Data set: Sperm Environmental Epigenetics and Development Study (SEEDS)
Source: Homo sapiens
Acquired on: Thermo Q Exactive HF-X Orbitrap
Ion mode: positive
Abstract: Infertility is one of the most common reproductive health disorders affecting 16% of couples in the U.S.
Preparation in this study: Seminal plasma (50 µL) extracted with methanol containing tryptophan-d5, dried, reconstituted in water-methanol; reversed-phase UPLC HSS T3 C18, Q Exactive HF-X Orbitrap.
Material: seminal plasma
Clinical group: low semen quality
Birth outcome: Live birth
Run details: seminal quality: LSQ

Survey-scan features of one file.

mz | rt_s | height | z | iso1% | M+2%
109.065 | 202 | 1.6e7 | - | - | -
210.050 | 202 | 1.5e7 | 1 | 11 | -
94.041 | 202 | 1.4e7 | - | - | -
93.070 | 202 | 1.3e7 | - | - | -
121.065 | 202 | 1.3e7 | - | - | -
120.084 | 202 | 1.2e7 | - | - | -
102.046 | 202 | 1.1e7 | 1 | 7 | 9
120.163 | 202 | 1.0e7 | - | - | -
269.111 | 202 | 9.8e6 | - | - | -
120.073 | 202 | 9.7e6 | - | - | -
243.111 | 202 | 8.8e6 | - | - | -
120.089 | 202 | 6.0e6 | - | - | -
230.102 | 202 | 6.0e6 | - | - | -
119.998 | 202 | 5.2e6 | - | - | -
163.076 | 202 | 4.6e6 | - | - | -
104.062 | 202 | 4.2e6 | - | - | -
369.112 | 202 | 4.0e6 | - | - | -
121.082 | 202 | 3.8e6 | - | - | -
534.192 | 202 | 3.6e6 | - | - | -
120.076 | 202 | 3.5e6 | - | - | -
120.067 | 202 | 3.4e6 | - | - | -
266.011 | 202 | 3.2e6 | - | - | -
184.097 | 202 | 3.2e6 | - | - | -
121.082 | 202 | 3.0e6 | - | - | -
165.079 | 202 | 2.5e6 | - | - | -
385.084 | 202 | 2.2e6 | - | - | -
204.042 | 202 | 1.5e6 | - | - | -
91.054 | 203 | 2.5e7 | 1 | 11 | 3
507.562 | 203 | 1.6e6 | - | - | -
149.003 | 206 | 1.5e6 | - | - | -
322.166 | 206 | 1.4e6 | - | - | -
98.984 | 206 | 1.3e6 | - | - | -
111.023 | 206 | 1.2e6 | - | - | -
116.986 | 207 | 2.2e7 | - | - | -
118.123 | 207 | 1.6e7 | - | - | -
163.977 | 207 | 1.5e7 | - | - | -
531.242 | 207 | 1.4e7 | - | - | -
398.683 | 207 | 1.2e7 | - | - | -
102.970 | 207 | 8.5e6 | - | - | -
121.089 | 207 | 7.0e6 | - | - | -
120.981 | 207 | 5.5e6 | - | - | -
159.013 | 207 | 5.1e6 | - | - | -
215.016 | 207 | 2.1e6 | - | - | -
161.012 | 207 | 2.0e6 | - | - | -
176.985 | 207 | 1.4e6 | - | - | -
83.022 | 207 | 1.3e6 | - | - | -
148.976 | 207 | 1.1e6 | - | - | -
124.039 | 207 | 1.0e6 | - | - | -
643.293 | 209 | 1.5e7 | 3 | 102 | -
483.474 | 209 | 1.2e7 | - | - | -
268.127 | 209 | 5.2e6 | - | - | -
229.118 | 209 | 2.5e6 | - | - | -
212.092 | 209 | 2.4e6 | - | - | -
141.102 | 209 | 2.1e6 | - | - | -
121.590 | 209 | 1.2e6 | - | - | -
221.090 | 209 | 1.1e6 | - | - | -
113.107 | 209 | 9.6e5 | - | - | -
466.971 | 210 | 4.7e6 | 2 | 43 | -
467.222 | 210 | 3.9e6 | - | - | -
122.058 | 211 | 2.0e7 | - | - | -
499.221 | 211 | 8.7e6 | - | - | -
282.815 | 213 | 1.4e7 | 3 | 34 | -
529.723 | 213 | 8.5e6 | - | - | -
564.912 | 213 | 5.1e6 | - | - | -
276.812 | 213 | 1.9e6 | - | - | -
115.039 | 213 | 1.7e6 | - | - | -
423.719 | 214 | 9.8e6 | 2 | 40 | -
215.139 | 214 | 8.8e6 | 1 | 12 | -
423.936 | 214 | 4.5e6 | - | - | -
802.363 | 214 | 3.2e6 | - | - | -
149.618 | 214 | 2.5e6 | - | - | -
647.965 | 215 | 2.9e7 | - | - | -
504.247 | 215 | 2.8e7 | 3 | 74 | -
862.933 | 215 | 2.2e7 | 2 | 92 | -
486.978 | 215 | 2.1e7 | - | - | -
316.150 | 215 | 1.3e7 | - | - | -
187.144 | 215 | 9.5e6 | - | - | -
582.951 | 215 | 6.2e6 | 3 | 91 | -
378.436 | 215 | 2.8e6 | - | - | -
245.095 | 215 | 2.6e6 | - | - | -
873.924 | 215 | 2.4e6 | 1 | 50 | -
593.597 | 215 | 2.2e6 | 3 | 82 | -
107.990 | 215 | 2.2e6 | - | - | -
108.053 | 215 | 1.9e6 | - | - | -
187.108 | 215 | 1.6e6 | - | - | -
108.116 | 215 | 9.7e5 | - | - | -
505.582 | 215 | 9.5e5 | - | - | -
276.181 | 217 | 1.4e7 | - | - | -
152.057 | 217 | 9.0e6 | - | - | -
441.456 | 217 | 7.0e6 | 2 | 44 | -
441.707 | 217 | 6.4e6 | - | - | -
445.449 | 217 | 4.9e6 | 2 | 47 | -
445.700 | 217 | 4.5e6 | - | - | -
445.198 | 217 | 2.5e6 | 1 | 32 | -
443.199 | 217 | 2.4e6 | - | - | -
588.273 | 217 | 2.3e6 | 3 | 84 | -
442.949 | 217 | 1.8e6 | - | - | -
472.734 | 217 | 1.4e6 | - | - | -
472.483 | 217 | 1.3e6 | - | - | -
590.279 | 217 | 1.3e6 | 3 | 92 | -
